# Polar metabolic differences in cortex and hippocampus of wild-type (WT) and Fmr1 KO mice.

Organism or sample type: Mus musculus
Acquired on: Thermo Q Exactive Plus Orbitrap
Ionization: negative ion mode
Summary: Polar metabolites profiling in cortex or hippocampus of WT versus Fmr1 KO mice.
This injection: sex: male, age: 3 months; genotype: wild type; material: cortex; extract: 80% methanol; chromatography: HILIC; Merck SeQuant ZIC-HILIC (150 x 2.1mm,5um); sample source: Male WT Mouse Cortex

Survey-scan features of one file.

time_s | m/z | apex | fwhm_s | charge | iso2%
335 | 492.172 | 4.1e4 | 17 | - | -
335 | 180.033 | 3.4e4 | 11 | - | -
337 | 152.001 | 2.2e5 | 17 | - | -
337 | 218.086 | 7.3e4 | 24 | - | -
337 | 329.048 | 6.4e4 | 37 | - | -
337 | 231.098 | 5.1e4 | 16 | - | -
337 | 138.019 | 4.3e4 | 147 | - | -
337 | 470.189 | 3.8e4 | 14 | - | -
337 | 93.016 | 3.3e4 | 16 | - | -
338 | 196.072 | 1.0e5 | 24 | - | -
338 | 225.089 | 4.3e4 | 7 | - | -
338 | 307.105 | 3.7e4 | 16 | - | -
338 | 760.253 | 3.4e4 | 10 | - | -
338 | 281.089 | 3.3e4 | 17 | - | -
338 | 738.271 | 3.2e4 | 9 | - | -
338 | 214.073 | 3.1e4 | 12 | - | -
338 | 294.993 | 5.0e4 | 42 | - | -
340 | 267.085 | 5.4e4 | 10 | - | -
341 | 83.024 | 2.8e5 | 9 | - | -
341 | 145.051 | 2.6e5 | 12 | - | -
341 | 150.066 | 1.3e5 | 12 | - | -
341 | 122.035 | 1.1e5 | 12 | - | -
341 | 305.030 | 8.5e4 | 26 | - | -
341 | 124.050 | 7.8e4 | 9 | - | -
341 | 110.035 | 7.4e4 | 9 | - | -
341 | 189.077 | 7.4e4 | 13 | - | -
341 | 125.034 | 6.1e4 | 7 | - | -
341 | 138.066 | 5.9e4 | 9 | - | -
341 | 177.077 | 5.6e4 | 9 | - | -
341 | 95.024 | 5.2e4 | 9 | - | -
341 | 187.062 | 5.2e4 | 12 | - | -
341 | 184.062 | 4.5e4 | 14 | - | -
341 | 161.045 | 4.5e4 | 53 | - | -
341 | 201.077 | 4.4e4 | 14 | - | -
341 | 208.072 | 3.9e4 | 17 | - | -
341 | 99.019 | 3.8e4 | 10 | - | -
341 | 213.143 | 3.7e4 | 32 | - | -
341 | 210.078 | 3.5e4 | 10 | - | -
341 | 151.050 | 3.5e4 | 29 | - | -
341 | 216.089 | 3.5e4 | 9 | - | -
341 | 166.061 | 3.4e4 | 9 | - | -
341 | 110.024 | 3.1e4 | 7 | - | -
341 | 200.173 | 3.0e4 | 16 | - | -
342 | 90.008 | 2.0e5 | 127 | - | -
342 | 131.035 | 1.4e5 | 12 | - | -
342 | 130.040 | 1.2e5 | 9 | - | -
342 | 137.035 | 5.7e4 | 12 | - | -
342 | 93.008 | 5.1e4 | 13 | - | -
342 | 290.059 | 5.1e4 | 24 | - | -
342 | 160.051 | 4.8e4 | 6 | - | -
342 | 228.088 | 4.0e4 | 5 | - | -
342 | 133.040 | 3.5e4 | 10 | - | -
342 | 119.060 | 3.1e4 | 9 | - | -
344 | 558.140 | 9.5e4 | 17 | - | -
344 | 544.144 | 4.3e4 | 20 | - | -
344 | 155.107 | 4.2e4 | 65 | - | -
345 | 129.038 | 2.2e5 | 24 | - | -
345 | 268.071 | 1.8e5 | 22 | - | -
345 | 322.114 | 1.4e5 | 26 | - | -
345 | 478.162 | 9.7e4 | 27 | - | -
345 | 573.111 | 7.0e4 | 17 | - | -
345 | 505.173 | 5.6e4 | 16 | - | -
345 | 202.073 | 4.7e4 | 12 | - | -
345 | 182.049 | 4.6e4 | 24 | - | -
345 | 171.013 | 4.1e4 | 16 | - | -
345 | 287.125 | 3.3e4 | 21 | - | -
345 | 579.119 | 7.3e4 | 23 | 1 | -
345 | 542.144 | 4.5e4 | 16 | - | -
345 | 365.050 | 3.0e4 | 18 | - | -
347 | 129.018 | 2.7e5 | 9 | - | -
347 | 536.158 | 1.4e5 | 16 | 1 | -
347 | 418.098 | 7.9e4 | 22 | 1 | -
347 | 708.350 | 4.4e4 | 12 | - | -
347 | 825.218 | 3.8e4 | 20 | - | -
347 | 238.095 | 3.7e4 | 16 | - | -
347 | 201.113 | 3.4e4 | 35 | - | -
348 | 543.141 | 1.6e5 | 17 | - | -
348 | 396.116 | 1.5e5 | 18 | 1 | -
348 | 302.001 | 7.7e4 | 26 | - | -
348 | 352.051 | 6.5e4 | 18 | - | -
348 | 170.020 | 4.3e4 | 20 | - | -
348 | 162.957 | 4.3e4 | 60 | - | -
348 | 293.070 | 3.7e4 | 24 | - | -
348 | 130.013 | 3.5e4 | 17 | - | -
348 | 308.081 | 9.1e4 | 27 | - | -
349 | 847.200 | 6.9e4 | 17 | 1 | -
349 | 357.089 | 5.8e4 | 30 | - | -
349 | 150.039 | 5.0e4 | 19 | - | -
349 | 130.050 | 4.5e4 | 37 | - | -
349 | 176.056 | 3.5e4 | 22 | - | -
349 | 150.016 | 3.4e4 | 36 | - | -
350 | 247.046 | 8.0e4 | 16 | 1 | -
350 | 448.029 | 3.0e4 | 27 | - | -
351 | 139.050 | 7.5e4 | 30 | - | -
352 | 83.024 | 1.4e5 | 7 | - | -
352 | 131.035 | 1.1e5 | 6 | - | -
352 | 449.025 | 1.1e5 | 26 | 1 | -
352 | 121.051 | 9.5e4 | 6 | - | -
352 | 105.045 | 9.2e4 | 6 | - | -
352 | 89.020 | 8.3e4 | 14 | - | -
352 | 133.051 | 7.2e4 | 6 | - | -
352 | 236.005 | 5.7e4 | 14 | - | -
352 | 267.085 | 5.6e4 | 13 | - | -
352 | 100.039 | 5.1e4 | 29 | - | -
352 | 147.067 | 4.7e4 | 6 | - | -
352 | 124.050 | 4.2e4 | 6 | - | -
352 | 186.078 | 4.1e4 | 7 | - | -
352 | 89.030 | 3.9e4 | 7 | - | -
352 | 162.066 | 3.7e4 | 6 | - | -
352 | 187.062 | 3.7e4 | 9 | - | -
352 | 175.061 | 3.6e4 | 6 | - | -
352 | 114.018 | 3.4e4 | 12 | - | -
352 | 177.077 | 3.3e4 | 6 | - | -
353 | 527.002 | 3.3e4 | 23 | 1 | -
354 | 124.990 | 7.4e4 | 4 | - | -
354 | 455.154 | 5.7e4 | 20 | 1 | -
354 | 916.473 | 3.5e4 | 16 | - | -
354 | 498.339 | 3.2e4 | 24 | - | -
354 | 253.050 | 1.7e5 | 19 | 1 | -
354 | 438.107 | 4.6e4 | 16 | - | -
355 | 322.009 | 6.0e4 | 17 | 1 | -
355 | 477.136 | 3.7e4 | 19 | - | -
355 | 302.052 | 6.0e4 | 14 | - | -
357 | 208.028 | 1.2e5 | 19 | - | -
357 | 223.008 | 6.8e4 | 6 | - | -
357 | 125.071 | 6.2e4 | 27 | - | -
357 | 200.075 | 3.9e4 | 25 | - | -
358 | 254.015 | 2.1e5 | 19 | - | -
358 | 116.049 | 7.1e4 | 16 | - | -
358 | 493.146 | 6.3e4 | 14 | - | -
358 | 264.088 | 3.4e4 | 26 | - | -
358 | 143.082 | 3.2e4 | 22 | - | -
358 | 268.060 | 3.0e4 | 23 | - | -
358 | 453.103 | 4.6e4 | 10 | 1 | -
358 | 406.903 | 3.2e4 | 24 | - | -
360 | 142.998 | 2.1e5 | 20 | - | -
360 | 230.103 | 1.2e5 | 30 | 1 | -
360 | 320.062 | 7.9e4 | 17 | 1 | -
360 | 169.061 | 7.6e4 | 20 | - | -
360 | 192.033 | 5.4e4 | 25 | - | -
360 | 189.131 | 4.9e4 | 195 | - | -
360 | 429.152 | 3.5e4 | 16 | - | -
361 | 225.064 | 1.1e5 | 15 | - | -
361 | 145.061 | 8.6e4 | 26 | - | -
361 | 127.050 | 7.2e4 | 25 | - | -
361 | 194.905 | 4.5e4 | 39 | - | -
361 | 379.100 | 4.3e4 | 12 | - | -
361 | 110.975 | 3.6e4 | 26 | - | -
361 | 305.081 | 3.2e4 | 31 | - | -
361 | 265.057 | 3.1e4 | 12 | - | -
361 | 182.012 | 3.0e4 | 14 | - | -
362 | 144.029 | 3.0e5 | 13 | - | -
362 | 177.033 | 1.4e5 | 26 | - | -
362 | 78.958 | 1.0e5 | 13 | - | -
362 | 203.067 | 8.8e4 | 26 | - | -
362 | 96.976 | 8.0e4 | 59 | - | -
362 | 175.024 | 4.0e4 | 20 | - | -
362 | 154.050 | 3.8e4 | 17 | - | -
362 | 122.035 | 3.2e4 | 6 | - | -
364 | 126.986 | 2.8e5 | 7 | - | -
364 | 121.028 | 2.7e5 | 12 | - | -
364 | 338.073 | 1.1e5 | 16 | 1 | -
364 | 155.082 | 8.5e4 | 27 | - | -
364 | 209.054 | 4.4e4 | 16 | - | -
365 | 126.019 | 1.7e5 | 19 | - | -
365 | 136.039 | 8.7e4 | 20 | - | -
365 | 89.020 | 5.6e4 | 9 | - | -
365 | 336.058 | 5.5e4 | 13 | - | -
365 | 243.146 | 3.1e4 | 19 | - | -
367 | 79.956 | 2.2e5 | 7 | - | -
367 | 116.034 | 1.2e5 | 23 | - | -
367 | 111.008 | 1.1e5 | 25 | - | -
367 | 125.990 | 5.7e4 | 9 | - | -
367 | 84.044 | 3.3e4 | 20 | - | -
368 | 103.058 | 3.9e4 | 136 | - | -
368 | 113.060 | 3.3e4 | 30 | - | -
371 | 132.056 | 2.5e5 | 10 | 1 | -
371 | 171.067 | 1.5e5 | 7 | - | -
371 | 145.051 | 1.4e5 | 7 | - | -
371 | 131.035 | 1.4e5 | 7 | - | -
371 | 130.040 | 1.4e5 | 7 | - | -
371 | 118.040 | 1.3e5 | 7 | - | -
371 | 126.994 | 1.3e5 | 10 | - | -
371 | 134.035 | 1.1e5 | 7 | - | -
371 | 157.051 | 1.1e5 | 7 | - | -
371 | 148.051 | 1.1e5 | 6 | - | -
371 | 121.051 | 9.1e4 | 7 | - | -
371 | 148.062 | 8.5e4 | 19 | - | -
371 | 105.045 | 8.3e4 | 7 | - | -
371 | 133.051 | 7.6e4 | 6 | - | -
371 | 175.062 | 7.5e4 | 7 | - | -
371 | 107.043 | 7.3e4 | 7 | - | -
371 | 162.066 | 7.3e4 | 7 | - | -
371 | 198.078 | 7.0e4 | 4 | - | -
371 | 150.066 | 6.9e4 | 7 | - | -
371 | 147.067 | 6.9e4 | 7 | - | -
371 | 122.035 | 6.7e4 | 7 | - | -
371 | 144.056 | 6.1e4 | 7 | - | -
371 | 186.078 | 5.9e4 | 7 | - | -
371 | 187.062 | 5.4e4 | 7 | - | -
371 | 160.051 | 5.4e4 | 6 | - | -
371 | 136.051 | 5.4e4 | 9 | - | -
371 | 149.046 | 5.3e4 | 4 | - | -
371 | 93.008 | 5.1e4 | 7 | - | -
371 | 146.035 | 5.0e4 | 4 | - | -
371 | 172.062 | 4.6e4 | 7 | - | -
371 | 107.024 | 4.4e4 | 9 | - | -
371 | 228.088 | 4.3e4 | 30 | - | -
371 | 137.035 | 4.2e4 | 29 | - | -
371 | 133.040 | 4.2e4 | 6 | - | -
371 | 202.073 | 4.2e4 | 7 | - | -
371 | 146.071 | 4.0e4 | 7 | - | -
371 | 201.077 | 3.9e4 | 17 | - | -
371 | 119.024 | 3.6e4 | 6 | - | -
371 | 124.050 | 3.6e4 | 14 | - | -
371 | 152.046 | 3.5e4 | 6 | - | -
371 | 213.089 | 3.4e4 | 6 | - | -
371 | 104.034 | 3.4e4 | 20 | - | -
371 | 177.077 | 3.4e4 | 6 | - | -
371 | 174.067 | 3.3e4 | 6 | - | -
371 | 151.050 | 3.2e4 | 6 | - | -
371 | 119.060 | 3.2e4 | 6 | - | -
373 | 121.040 | 2.2e5 | 9 | - | -
373 | 119.034 | 1.8e5 | 23 | - | -
373 | 190.043 | 1.0e5 | 26 | - | -
373 | 264.060 | 9.3e4 | 17 | - | -
373 | 125.004 | 5.2e4 | 12 | - | -
373 | 294.027 | 3.0e4 | 13 | - | -
374 | 89.020 | 6.5e4 | 9 | - | -
374 | 131.090 | 3.9e4 | 38 | - | -
375 | 377.049 | 2.0e5 | 30 | - | -
375 | 315.003 | 1.3e5 | 14 | - | -
375 | 78.958 | 1.3e5 | 7 | - | -
375 | 110.035 | 7.9e4 | 22 | - | -
375 | 124.976 | 4.2e4 | 6 | - | -
375 | 304.053 | 3.1e4 | 20 | - | -
376 | 358.987 | 3.7e4 | 29 | - | -
377 | 85.028 | 1.3e5 | 48 | - | -
377 | 146.972 | 7.5e4 | 20 | - | -
377 | 126.904 | 5.4e4 | 25 | - | -
377 | 187.026 | 5.0e4 | 26 | - | -
377 | 113.054 | 4.0e4 | 32 | - | -
377 | 202.968 | 3.2e4 | 17 | - | -
377 | 124.049 | 3.2e4 | 4 | - | -
377 | 81.952 | 3.0e4 | 14 | - | -
377 | 243.081 | 1.1e5 | 16 | - | -
378 | 272.972 | 2.8e5 | 13 | 1 | 11
378 | 348.097 | 7.5e4 | 16 | 1 | -
378 | 346.082 | 6.9e4 | 20 | 1 | -
378 | 336.080 | 4.6e4 | 17 | - | -
379 | 476.108 | 4.0e4 | 13 | 1 | -
380 | 116.070 | 2.6e5 | 9 | - | -
380 | 125.990 | 1.7e5 | 13 | - | -
380 | 121.040 | 1.7e5 | 7 | - | -
380 | 186.025 | 1.4e5 | 28 | - | -
380 | 146.081 | 1.2e5 | 12 | - | -
380 | 298.957 | 8.7e4 | 16 | - | -
380 | 207.003 | 7.8e4 | 25 | - | -
380 | 333.003 | 7.5e4 | 13 | 1 | -
380 | 110.984 | 6.0e4 | 28 | - | -
381 | 144.957 | 6.2e4 | 19 | - | -
381 | 125.005 | 4.4e4 | 16 | - | -
381 | 124.977 | 3.8e4 | 7 | - | -
381 | 115.003 | 3.1e4 | 39 | - | -
383 | 155.045 | 2.5e5 | 28 | 1 | -
383 | 376.934 | 1.4e5 | 20 | - | -
383 | 369.061 | 9.6e4 | 13 | 1 | -
383 | 350.110 | 9.5e4 | 35 | - | -
383 | 130.040 | 6.7e4 | 15 | - | -
383 | 89.026 | 4.7e4 | 7 | - | -
383 | 169.122 | 3.2e4 | 15 | - | -
383 | 186.965 | 3.2e4 | 17 | - | -
384 | 95.979 | 1.3e5 | 53 | - | -
384 | 131.035 | 8.7e4 | 6 | - | -
384 | 92.024 | 7.9e4 | 7 | - | -
384 | 186.078 | 5.3e4 | 15 | - | -
384 | 124.051 | 5.0e4 | 13 | - | -
384 | 123.901 | 4.3e4 | 130 | - | -
384 | 918.985 | 4.3e4 | 23 | - | -
384 | 198.078 | 3.8e4 | 15 | - | -
384 | 93.008 | 3.7e4 | 15 | - | -
384 | 172.062 | 3.4e4 | 19 | - | -
384 | 96.008 | 3.2e4 | 36 | - | -
384 | 184.061 | 3.0e4 | 20 | - | -
384 | 359.077 | 5.4e4 | 15 | - | -
386 | 222.098 | 2.5e5 | 29 | 1 | -
386 | 124.996 | 7.5e4 | 12 | - | -
386 | 89.020 | 5.7e4 | 12 | - | -
386 | 162.959 | 5.1e4 | 9 | - | -
386 | 158.045 | 3.6e4 | 25 | - | -
386 | 164.064 | 3.0e4 | 13 | - | -
386 | 113.023 | 3.0e4 | 26 | - | -
387 | 127.075 | 5.7e4 | 90 | - | -
387 | 223.028 | 3.3e4 | 25 | - | -
387 | 265.044 | 4.0e4 | 16 | - | -
389 | 277.025 | 8.0e4 | 13 | - | -
389 | 251.067 | 5.6e4 | 26 | - | -
389 | 250.072 | 4.9e4 | 16 | - | -
389 | 93.016 | 4.1e4 | 121 | - | -
389 | 74.992 | 3.7e4 | 35 | - | -
390 | 121.040 | 2.0e5 | 7 | - | -
390 | 153.030 | 1.7e5 | 19 | - | -
390 | 83.024 | 1.7e5 | 7 | - | -
390 | 785.154 | 7.0e4 | 28 | - | -
390 | 118.040 | 6.4e4 | 15 | - | -
390 | 162.066 | 4.5e4 | 15 | - | -
390 | 144.056 | 3.8e4 | 15 | - | -
390 | 114.018 | 3.7e4 | 29 | - | -
390 | 187.061 | 3.2e4 | 16 | - | -
391 | 148.051 | 9.3e4 | 15 | - | -
391 | 190.071 | 8.3e4 | 19 | - | -
391 | 136.051 | 7.7e4 | 15 | - | -
391 | 134.035 | 7.1e4 | 15 | - | -
391 | 122.035 | 6.8e4 | 15 | - | -
391 | 147.067 | 5.9e4 | 20 | - | -
391 | 128.071 | 4.8e4 | 22 | - | -
391 | 175.062 | 4.7e4 | 16 | - | -
391 | 107.024 | 4.2e4 | 7 | - | -
391 | 138.066 | 3.6e4 | 15 | - | -
391 | 113.034 | 3.4e4 | 78 | - | -
391 | 125.036 | 3.2e4 | 15 | - | -
393 | 121.028 | 3.0e5 | 9 | 1 | -
393 | 111.008 | 1.6e5 | 17 | - | -
393 | 233.078 | 9.5e4 | 13 | - | -
393 | 117.074 | 7.6e4 | 20 | - | -
394 | 784.151 | 1.8e5 | 32 | - | -
394 | 195.044 | 8.4e4 | 26 | - | -
394 | 143.045 | 7.4e4 | 20 | - | -
394 | 162.959 | 5.1e4 | 14 | - | -
394 | 204.913 | 4.9e4 | 29 | - | -
394 | 256.059 | 3.9e4 | 29 | - | -
394 | 208.934 | 3.4e4 | 14 | - | -
394 | 151.019 | 3.3e4 | 10 | - | -
396 | 131.035 | 7.7e4 | 7 | - | -
396 | 391.572 | 7.5e4 | 19 | 2 | -
396 | 133.991 | 3.8e4 | 94 | - | -
397 | 159.029 | 1.7e5 | 19 | - | -
397 | 121.051 | 1.2e5 | 4 | - | -
397 | 455.098 | 8.2e4 | 29 | 1 | -
397 | 360.088 | 7.6e4 | 23 | 1 | -
397 | 188.939 | 5.5e4 | 30 | - | -
397 | 122.966 | 4.9e4 | 39 | - | -
397 | 213.000 | 4.1e4 | 17 | - | -
397 | 110.975 | 3.4e4 | 40 | - | -
399 | 152.022 | 7.9e4 | 16 | - | -
400 | 143.107 | 2.5e5 | 111 | - | -
400 | 108.019 | 1.3e5 | 28 | - | -
400 | 194.939 | 6.0e4 | 49 | - | -
400 | 345.023 | 5.1e4 | 16 | - | -
400 | 139.006 | 4.1e4 | 38 | - | -
402 | 308.099 | 3.3e4 | 26 | - | -
402 | 206.046 | 3.1e4 | 46 | - | -
402 | 137.000 | 3.0e4 | 19 | - | -
402 | 134.972 | 3.0e4 | 22 | - | -
403 | 258.921 | 7.8e4 | 69 | - | -
403 | 228.932 | 3.5e4 | 25 | - | -
404 | 121.028 | 2.8e5 | 27 | - | -
404 | 150.041 | 5.5e4 | 23 | - | -
404 | 347.026 | 5.2e4 | 50 | - | -
404 | 159.102 | 4.3e4 | 110 | - | -
404 | 117.055 | 4.3e4 | 27 | - | -
404 | 199.133 | 3.1e4 | 58 | - | -
406 | 142.997 | 3.0e5 | 7 | - | -
406 | 165.076 | 2.8e5 | 19 | - | -
406 | 132.056 | 2.7e5 | 13 | - | -
406 | 147.029 | 2.1e5 | 22 | - | -
406 | 145.051 | 2.0e5 | 7 | - | -
406 | 121.040 | 1.9e5 | 10 | - | -
406 | 283.088 | 1.7e5 | 19 | 1 | -
406 | 83.024 | 1.5e5 | 13 | - | -
406 | 120.056 | 1.3e5 | 12 | - | -
406 | 157.051 | 9.9e4 | 12 | - | -
406 | 131.035 | 9.9e4 | 7 | - | -
406 | 122.035 | 9.7e4 | 4 | - | -
406 | 148.051 | 9.6e4 | 13 | - | -
406 | 105.045 | 8.1e4 | 6 | - | -
406 | 150.066 | 7.6e4 | 13 | - | -
406 | 189.077 | 7.2e4 | 25 | - | -
406 | 92.024 | 7.2e4 | 12 | - | -
406 | 147.067 | 5.8e4 | 10 | - | -
406 | 137.035 | 3.4e4 | 7 | - | -
406 | 304.067 | 1.2e5 | 17 | - | -
407 | 87.007 | 1.4e5 | 26 | - | -
407 | 344.059 | 3.9e4 | 12 | - | -
407 | 125.035 | 3.2e4 | 16 | - | -
407 | 283.081 | 3.1e4 | 19 | - | -
409 | 294.994 | 7.4e4 | 29 | - | -
409 | 115.058 | 6.9e4 | 19 | - | -
409 | 155.946 | 6.3e4 | 48 | - | -
409 | 219.098 | 4.4e4 | 33 | - | -
409 | 565.176 | 3.1e4 | 13 | - | -
410 | 196.074 | 6.0e4 | 22 | - | -
410 | 194.905 | 4.6e4 | 48 | - | -
410 | 135.944 | 3.3e4 | 39 | - | -
410 | 201.113 | 3.2e4 | 49 | - | -
410 | 251.101 | 3.1e4 | 14 | - | -
411 | 236.005 | 5.1e4 | 49 | - | -
412 | 254.015 | 2.1e5 | 65 | - | -
412 | 122.975 | 1.1e5 | 85 | - | -
412 | 121.051 | 7.9e4 | 6 | - | -
